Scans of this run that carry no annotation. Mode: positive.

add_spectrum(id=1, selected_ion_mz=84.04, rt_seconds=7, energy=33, mz=[83.85, 83.06], intensity=[999, 30])

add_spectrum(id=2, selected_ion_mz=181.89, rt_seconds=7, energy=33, mz=[163.93, 163.05, 161.85, 136.04, 134.98, 133.94, 133.01], intensity=[244, 54, 33, 49, 417, 999, 483])

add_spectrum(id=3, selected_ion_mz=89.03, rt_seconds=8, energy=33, mz=[88.88, 60.80], intensity=[999, 121])

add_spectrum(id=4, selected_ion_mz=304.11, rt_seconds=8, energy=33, mz=[286.80, 199.07], intensity=[999, 165])

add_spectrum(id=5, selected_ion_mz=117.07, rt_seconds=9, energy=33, mz=[116.97, 99.99, 99.02, 97.97, 88.97, 87.82, 84.78, 83.88, 74.02, 72.06, 69.83, 60.75, 55.82], intensity=[564, 156, 294, 91, 45, 78, 148, 999, 41, 44, 59, 391, 33])

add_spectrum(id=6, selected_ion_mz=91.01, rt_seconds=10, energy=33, mz=[90.86, 73.98, 72.99, 62.90, 61.84, 60.86], intensity=[999, 15, 71, 18, 67, 42])

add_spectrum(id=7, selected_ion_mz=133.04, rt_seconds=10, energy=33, mz=[132.99, 114.97, 113.91, 100.84, 86.88, 86.01, 72.96], intensity=[119, 76, 60, 999, 210, 54, 511])

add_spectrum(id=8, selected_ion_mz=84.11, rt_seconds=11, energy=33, mz=[83.93, 83.06], intensity=[999, 24])

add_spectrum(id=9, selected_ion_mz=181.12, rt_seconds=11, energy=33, mz=[164.03, 162.94, 161.90, 134.92, 133.97, 133.03, 132.13], intensity=[44, 267, 75, 263, 999, 597, 49])

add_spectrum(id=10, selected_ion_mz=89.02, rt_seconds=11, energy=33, mz=[88.89, 60.79], intensity=[999, 110])

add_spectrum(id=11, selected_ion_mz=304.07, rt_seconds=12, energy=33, mz=[286.95, 286.28, 199.04], intensity=[999, 269, 239])

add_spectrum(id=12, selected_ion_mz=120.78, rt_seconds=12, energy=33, mz=[120.89, 104.06, 102.98, 102.07, 101.35, 99.99, 92.94, 91.92, 76.83, 75.96, 74.94, 74.00, 73.01, 71.99, 60.81], intensity=[999, 12, 148, 124, 14, 6, 186, 13, 67, 12, 11, 21, 16, 23, 117])

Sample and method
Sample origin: Nicotiana tabacum
Sample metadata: method: LC-MS positive ion mode, Thermo LTQ; strain: White Burley; material: leaf
Dataset: M-CMV infected Nicotiana tabacum
Repository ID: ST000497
